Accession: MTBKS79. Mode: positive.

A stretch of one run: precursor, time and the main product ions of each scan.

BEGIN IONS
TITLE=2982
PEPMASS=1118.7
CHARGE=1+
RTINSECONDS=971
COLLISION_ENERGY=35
897.3 100
908.6 83
END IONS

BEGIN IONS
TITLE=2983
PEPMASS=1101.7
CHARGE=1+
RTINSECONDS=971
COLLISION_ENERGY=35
339.3 6
485.3 23
486.4 9
504.2 5
607.3 10
647.3 31
665.2 100
745.4 5
891.4 9
892.4 6
970.4 8
988.4 5
1043.4 23
1083.6 36
END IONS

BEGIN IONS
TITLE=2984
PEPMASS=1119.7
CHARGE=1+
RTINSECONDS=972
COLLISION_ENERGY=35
707.1 15
784.3 40
917.1 66
1087.5 66
1091.6 80
1101.4 100
END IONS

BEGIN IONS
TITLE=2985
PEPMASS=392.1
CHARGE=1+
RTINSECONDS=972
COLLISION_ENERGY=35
245.1 100
263.1 13
374.1 5
END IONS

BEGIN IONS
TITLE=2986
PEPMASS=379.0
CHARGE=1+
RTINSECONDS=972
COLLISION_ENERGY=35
310.0 30
311.1 100
END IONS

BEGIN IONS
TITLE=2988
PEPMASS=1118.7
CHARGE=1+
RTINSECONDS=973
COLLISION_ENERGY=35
585.4 100
681.3 99
892.1 34
1027.9 77
1077.4 83
END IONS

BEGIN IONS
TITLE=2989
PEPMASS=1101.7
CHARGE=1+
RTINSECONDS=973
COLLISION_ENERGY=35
485.2 12
486.2 9
504.3 4
607.3 12
647.3 25
665.2 100
891.5 6
892.4 6
970.6 5
988.6 5
1043.5 18
1083.6 29
END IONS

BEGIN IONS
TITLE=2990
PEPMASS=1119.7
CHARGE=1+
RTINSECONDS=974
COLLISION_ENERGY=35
602.7 36
780.3 41
877.8 45
937.7 48
939.1 62
1008.6 100
1075.1 65
END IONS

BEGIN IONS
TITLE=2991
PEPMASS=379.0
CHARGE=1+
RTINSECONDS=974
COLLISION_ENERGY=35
310.0 37
311.0 100
END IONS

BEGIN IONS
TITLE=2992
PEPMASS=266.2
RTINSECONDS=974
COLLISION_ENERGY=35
166.0 10
167.0 6
174.1 5
202.0 39
203.2 5
221.9 4
238.0 100
238.9 5
248.0 9
249.1 10
251.1 18
END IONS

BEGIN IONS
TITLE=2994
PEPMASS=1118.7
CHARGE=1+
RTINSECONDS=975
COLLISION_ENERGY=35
609.6 68
612.9 46
658.5 52
1038.1 100
1074.4 82
END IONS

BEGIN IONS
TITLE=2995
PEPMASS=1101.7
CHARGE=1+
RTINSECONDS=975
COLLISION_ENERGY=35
339.2 5
485.3 19
486.3 6
504.4 4
607.3 11
647.3 25
665.2 100
891.4 6
892.4 6
970.4 5
1043.5 20
1083.6 28
END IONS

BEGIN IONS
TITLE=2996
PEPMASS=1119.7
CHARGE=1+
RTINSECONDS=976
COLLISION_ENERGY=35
333.4 30
669.9 17
791.5 50
888.1 30
1087.4 100
END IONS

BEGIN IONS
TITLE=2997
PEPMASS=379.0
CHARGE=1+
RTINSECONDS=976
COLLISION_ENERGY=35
310.0 32
311.0 100
END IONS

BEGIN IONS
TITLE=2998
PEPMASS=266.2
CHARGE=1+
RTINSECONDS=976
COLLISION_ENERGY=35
166.1 11
167.0 10
174.1 7
202.0 76
221.9 5
237.9 100
238.6 6
248.1 12
249.1 73
250.2 13
251.1 14
END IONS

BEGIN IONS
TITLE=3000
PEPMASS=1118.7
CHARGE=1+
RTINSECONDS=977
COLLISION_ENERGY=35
609.2 35
849.9 100
1087.3 19
END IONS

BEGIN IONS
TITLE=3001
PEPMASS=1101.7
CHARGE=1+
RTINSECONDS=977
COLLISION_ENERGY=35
339.2 7
485.3 15
486.2 7
504.3 4
607.3 10
647.3 24
665.3 100
891.4 5
892.3 6
970.4 5
1043.4 17
1083.7 24
END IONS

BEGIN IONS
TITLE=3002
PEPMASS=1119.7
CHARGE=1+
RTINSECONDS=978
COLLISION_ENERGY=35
703.2 100
1092.7 75
END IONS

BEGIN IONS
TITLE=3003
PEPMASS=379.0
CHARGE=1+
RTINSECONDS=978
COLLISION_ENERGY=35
310.1 43
311.0 100
END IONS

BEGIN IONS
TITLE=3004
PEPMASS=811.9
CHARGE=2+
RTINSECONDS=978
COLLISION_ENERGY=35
666.5 14
680.2 30
681.0 21
722.8 9
723.6 5
728.2 4
737.0 100
738.0 8
788.4 9
789.1 11
794.0 6
802.5 8
1164.5 5
1165.5 12
1166.6 7
1222.6 5
END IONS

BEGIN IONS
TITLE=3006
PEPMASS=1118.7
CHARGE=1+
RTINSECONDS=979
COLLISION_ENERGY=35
747.4 73
854.5 54
1049.4 100
END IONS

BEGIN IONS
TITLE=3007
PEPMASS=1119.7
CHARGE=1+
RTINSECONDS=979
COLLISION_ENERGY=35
586.4 9
878.6 100
1054.9 41
END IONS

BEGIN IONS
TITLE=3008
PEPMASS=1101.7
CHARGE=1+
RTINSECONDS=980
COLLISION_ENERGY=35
339.2 6
485.3 16
486.3 7
504.3 4
607.2 8
632.3 5
647.2 31
665.3 100
834.4 6
891.3 6
892.3 5
970.5 4
1043.4 20
1083.6 31
END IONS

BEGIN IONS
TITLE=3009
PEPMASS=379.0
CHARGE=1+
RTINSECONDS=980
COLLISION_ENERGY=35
310.0 29
310.9 100
END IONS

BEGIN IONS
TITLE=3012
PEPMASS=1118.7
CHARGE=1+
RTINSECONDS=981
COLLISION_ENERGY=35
651.7 100
826.2 46
1019.6 7
1076.2 33
1086.7 31
1087.3 30
1094.5 71
END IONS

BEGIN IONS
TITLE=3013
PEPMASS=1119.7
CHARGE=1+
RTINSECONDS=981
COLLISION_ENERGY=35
669.6 31
776.7 85
878.4 32
1028.2 100
1077.7 42
1101.5 17
END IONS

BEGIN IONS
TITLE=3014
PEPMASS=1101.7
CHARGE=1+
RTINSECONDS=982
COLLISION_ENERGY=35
339.4 4
485.3 23
486.3 11
504.2 7
607.2 13
637.2 4
647.3 33
665.2 100
891.4 9
892.5 9
970.3 7
988.4 5
1043.4 25
1083.5 31
END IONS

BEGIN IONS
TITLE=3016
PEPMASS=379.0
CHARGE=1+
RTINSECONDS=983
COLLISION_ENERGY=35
310.0 30
311.0 100
END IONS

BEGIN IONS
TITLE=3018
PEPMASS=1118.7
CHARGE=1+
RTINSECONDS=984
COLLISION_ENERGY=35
667.4 69
775.3 88
860.4 24
1019.0 85
1029.3 41
1092.2 100
END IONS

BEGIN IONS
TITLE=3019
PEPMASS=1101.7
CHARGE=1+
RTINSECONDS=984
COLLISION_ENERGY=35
339.2 6
485.3 18
486.2 8
607.3 9
647.2 29
665.3 100
891.3 6
892.3 6
970.5 6
988.4 4
1043.4 16
1083.7 23
END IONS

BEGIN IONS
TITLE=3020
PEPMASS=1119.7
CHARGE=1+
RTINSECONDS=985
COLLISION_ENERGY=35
962.8 27
964.7 28
990.7 64
1078.9 68
1087.6 100
END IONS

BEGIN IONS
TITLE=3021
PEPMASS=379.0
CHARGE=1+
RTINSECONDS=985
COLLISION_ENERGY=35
309.9 32
310.9 100
END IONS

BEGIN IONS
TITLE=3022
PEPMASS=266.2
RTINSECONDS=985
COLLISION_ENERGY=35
166.1 14
167.2 5
174.1 9
175.2 4
194.5 4
202.0 43
230.3 4
238.0 100
239.0 4
248.2 8
249.2 5
250.2 11
251.2 10
253.0 5
END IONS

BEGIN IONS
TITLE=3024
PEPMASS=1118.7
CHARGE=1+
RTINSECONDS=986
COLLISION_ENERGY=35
571.5 75
682.3 100
909.4 61
1076.9 21
1101.0 36
END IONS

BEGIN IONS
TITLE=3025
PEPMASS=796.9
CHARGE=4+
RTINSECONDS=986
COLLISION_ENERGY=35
490.3 37
619.3 42
620.6 22
654.1 25
690.4 45
719.1 38
759.7 27
768.5 100
774.5 34
777.5 44
783.4 22
826.1 22
864.3 66
898.9 22
921.7 27
938.6 27
993.5 39
1122.4 21
END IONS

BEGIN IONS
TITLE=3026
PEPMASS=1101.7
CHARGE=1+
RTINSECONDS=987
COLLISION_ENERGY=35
339.2 7
485.3 17
486.3 5
607.3 12
632.3 4
647.3 27
665.2 100
891.5 8
988.4 6
1043.5 17
1083.5 30
END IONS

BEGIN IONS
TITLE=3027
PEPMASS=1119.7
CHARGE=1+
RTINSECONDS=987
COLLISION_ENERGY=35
513.4 31
1008.6 100
1034.0 74
1061.8 31
1091.7 23
1101.1 22
END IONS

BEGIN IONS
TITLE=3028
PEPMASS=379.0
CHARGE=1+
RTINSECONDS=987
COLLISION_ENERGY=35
310.0 30
311.0 100
END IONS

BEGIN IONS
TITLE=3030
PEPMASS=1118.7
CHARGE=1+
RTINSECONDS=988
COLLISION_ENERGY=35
612.4 92
665.6 91
849.7 38
863.5 100
END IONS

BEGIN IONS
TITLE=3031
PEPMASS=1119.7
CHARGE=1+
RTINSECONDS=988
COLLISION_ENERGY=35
1064.6 100
END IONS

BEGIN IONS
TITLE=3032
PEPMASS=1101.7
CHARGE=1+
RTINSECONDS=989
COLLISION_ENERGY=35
339.3 5
485.2 17
486.1 7
607.4 9
647.3 30
665.3 100
891.4 4
970.4 6
1043.4 19
1083.6 27
END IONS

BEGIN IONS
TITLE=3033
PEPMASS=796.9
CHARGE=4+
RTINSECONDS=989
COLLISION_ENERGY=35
391.3 30
490.3 44
619.3 51
690.4 65
719.5 46
757.9 36
759.8 34
768.3 100
769.1 75
774.3 63
777.3 64
783.4 42
864.4 79
865.4 32
898.9 56
930.8 36
993.5 71
994.5 34
END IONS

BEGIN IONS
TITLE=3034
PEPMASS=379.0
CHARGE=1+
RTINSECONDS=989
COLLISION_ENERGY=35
310.0 35
311.0 100
END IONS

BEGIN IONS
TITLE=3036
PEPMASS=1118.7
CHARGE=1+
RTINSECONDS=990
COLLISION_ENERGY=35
680.6 100
858.4 95
END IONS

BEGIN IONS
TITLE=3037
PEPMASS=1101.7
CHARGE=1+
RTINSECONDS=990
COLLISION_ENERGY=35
339.3 4
485.3 18
486.3 8
504.2 4
607.3 9
647.4 24
665.2 100
891.5 6
892.5 5
1043.4 21
1083.6 32
END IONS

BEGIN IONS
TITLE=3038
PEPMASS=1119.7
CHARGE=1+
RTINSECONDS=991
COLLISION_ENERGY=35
564.1 20
664.9 34
687.9 88
754.5 32
849.3 100
END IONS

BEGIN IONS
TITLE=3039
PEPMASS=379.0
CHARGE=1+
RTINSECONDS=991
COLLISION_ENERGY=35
309.9 28
310.9 100
END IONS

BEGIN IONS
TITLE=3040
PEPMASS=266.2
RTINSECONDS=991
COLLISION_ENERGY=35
166.1 11
167.1 7
174.0 7
202.1 57
220.4 8
221.7 4
223.1 6
238.0 100
239.0 6
248.1 15
249.0 21
250.0 14
251.0 21
257.8 5
END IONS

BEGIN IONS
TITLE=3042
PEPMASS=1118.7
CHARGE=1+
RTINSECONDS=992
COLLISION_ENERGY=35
698.9 34
1045.9 100
END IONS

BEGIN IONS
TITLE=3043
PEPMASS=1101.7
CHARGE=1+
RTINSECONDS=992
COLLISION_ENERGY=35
339.2 7
485.2 19
486.2 7
504.3 4
607.4 8
647.2 27
665.2 100
891.4 6
892.3 8
970.5 5
1043.5 16
1083.5 25
END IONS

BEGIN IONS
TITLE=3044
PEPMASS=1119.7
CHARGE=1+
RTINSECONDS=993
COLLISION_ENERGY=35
602.4 100
749.1 58
763.7 57
1001.6 54
1053.8 77
1061.6 76
1086.8 37
END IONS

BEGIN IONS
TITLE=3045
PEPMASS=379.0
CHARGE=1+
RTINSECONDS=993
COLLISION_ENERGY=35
310.0 33
311.0 100
END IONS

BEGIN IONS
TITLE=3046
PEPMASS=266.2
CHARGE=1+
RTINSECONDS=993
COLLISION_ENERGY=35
138.1 6
166.1 15
167.1 5
174.0 13
202.1 73
222.2 6
225.0 9
238.0 100
248.0 11
249.1 13
250.0 6
251.0 28
END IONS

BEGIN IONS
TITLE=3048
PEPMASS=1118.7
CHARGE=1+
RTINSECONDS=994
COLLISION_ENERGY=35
634.4 31
833.3 100
962.4 22
1028.6 45
1087.3 31
END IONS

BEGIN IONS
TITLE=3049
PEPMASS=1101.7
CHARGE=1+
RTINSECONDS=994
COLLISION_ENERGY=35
339.2 4
485.3 18
486.2 8
607.3 11
647.3 28
665.2 100
891.5 7
892.5 6
970.5 5
1043.4 17
1083.7 25
END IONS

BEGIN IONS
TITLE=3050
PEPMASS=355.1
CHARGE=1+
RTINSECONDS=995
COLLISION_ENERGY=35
163.1 100
END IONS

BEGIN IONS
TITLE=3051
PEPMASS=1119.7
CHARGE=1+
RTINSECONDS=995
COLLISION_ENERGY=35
555.1 25
801.3 62
804.4 70
888.2 100
972.3 31
1026.6 82
1087.0 57
END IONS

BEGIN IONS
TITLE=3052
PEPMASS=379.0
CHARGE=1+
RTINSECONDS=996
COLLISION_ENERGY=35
310.0 34
311.0 100
END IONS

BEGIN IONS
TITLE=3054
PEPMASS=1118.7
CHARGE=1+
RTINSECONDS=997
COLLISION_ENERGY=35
763.4 52
906.4 41
986.3 100
1031.7 24
1065.0 51
1066.7 54
1077.1 89
1091.4 40
1100.6 35
END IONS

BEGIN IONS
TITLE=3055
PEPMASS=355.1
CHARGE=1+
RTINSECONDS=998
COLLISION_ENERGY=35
145.1 4
163.1 100
END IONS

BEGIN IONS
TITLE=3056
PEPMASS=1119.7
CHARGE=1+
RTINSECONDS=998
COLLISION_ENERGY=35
746.0 42
746.9 16
879.5 66
984.5 25
986.5 19
1046.5 57
1073.6 18
1079.5 100
1089.6 62
END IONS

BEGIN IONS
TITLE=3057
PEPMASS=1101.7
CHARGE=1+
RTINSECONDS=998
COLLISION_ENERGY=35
339.1 7
485.3 17
486.3 11
504.2 6
607.3 9
647.2 30
665.3 100
891.3 6
892.4 6
970.4 6
1043.5 18
1083.6 27
END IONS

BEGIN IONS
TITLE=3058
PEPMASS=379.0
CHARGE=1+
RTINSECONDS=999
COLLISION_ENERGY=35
310.0 33
311.0 100
END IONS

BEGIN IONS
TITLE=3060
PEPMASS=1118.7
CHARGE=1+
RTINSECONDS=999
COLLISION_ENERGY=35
613.1 52
667.5 100
968.5 27
1073.8 74
1087.2 25
END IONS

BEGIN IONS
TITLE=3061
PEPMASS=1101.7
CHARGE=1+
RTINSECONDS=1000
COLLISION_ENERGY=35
339.2 5
391.3 4
485.3 17
486.3 6
504.2 6
607.2 7
647.3 28
665.2 100
891.4 7
892.4 6
988.4 6
1043.4 21
1083.6 27
END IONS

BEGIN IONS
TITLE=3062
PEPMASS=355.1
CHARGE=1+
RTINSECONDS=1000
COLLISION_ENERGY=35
163.1 100
END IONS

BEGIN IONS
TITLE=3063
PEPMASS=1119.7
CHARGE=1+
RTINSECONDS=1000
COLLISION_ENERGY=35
597.1 25
667.4 33
878.4 33
888.1 49
895.5 16
897.6 25
956.8 19
1077.9 73
1087.2 26
1089.5 22
1091.8 100
1101.4 21
END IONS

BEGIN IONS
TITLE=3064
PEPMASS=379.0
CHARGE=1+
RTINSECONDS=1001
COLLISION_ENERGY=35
310.0 30
311.0 100
END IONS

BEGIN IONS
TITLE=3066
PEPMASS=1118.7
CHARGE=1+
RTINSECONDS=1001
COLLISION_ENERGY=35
776.0 100
END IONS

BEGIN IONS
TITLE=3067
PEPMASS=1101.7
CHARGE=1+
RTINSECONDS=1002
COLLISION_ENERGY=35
339.1 6
485.4 16
486.3 6
607.3 8
647.3 28
665.2 100
891.5 6
892.5 5
970.3 6
1043.5 15
1083.6 27
END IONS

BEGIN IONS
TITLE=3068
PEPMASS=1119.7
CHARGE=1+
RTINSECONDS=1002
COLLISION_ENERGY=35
593.8 85
915.4 100
1091.4 91
END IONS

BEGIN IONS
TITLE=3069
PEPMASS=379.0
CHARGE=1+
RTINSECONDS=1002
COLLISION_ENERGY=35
310.1 39
311.0 100
END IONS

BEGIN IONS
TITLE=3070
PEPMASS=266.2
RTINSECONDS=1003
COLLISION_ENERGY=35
166.2 10
167.0 12
174.1 10
202.1 58
203.1 8
223.0 7
238.0 100
239.1 6
248.1 15
249.2 10
251.0 21
END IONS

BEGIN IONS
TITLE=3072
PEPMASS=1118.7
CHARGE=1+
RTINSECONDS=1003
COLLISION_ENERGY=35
487.5 23
666.0 100
775.7 27
1055.0 58
1088.8 30
END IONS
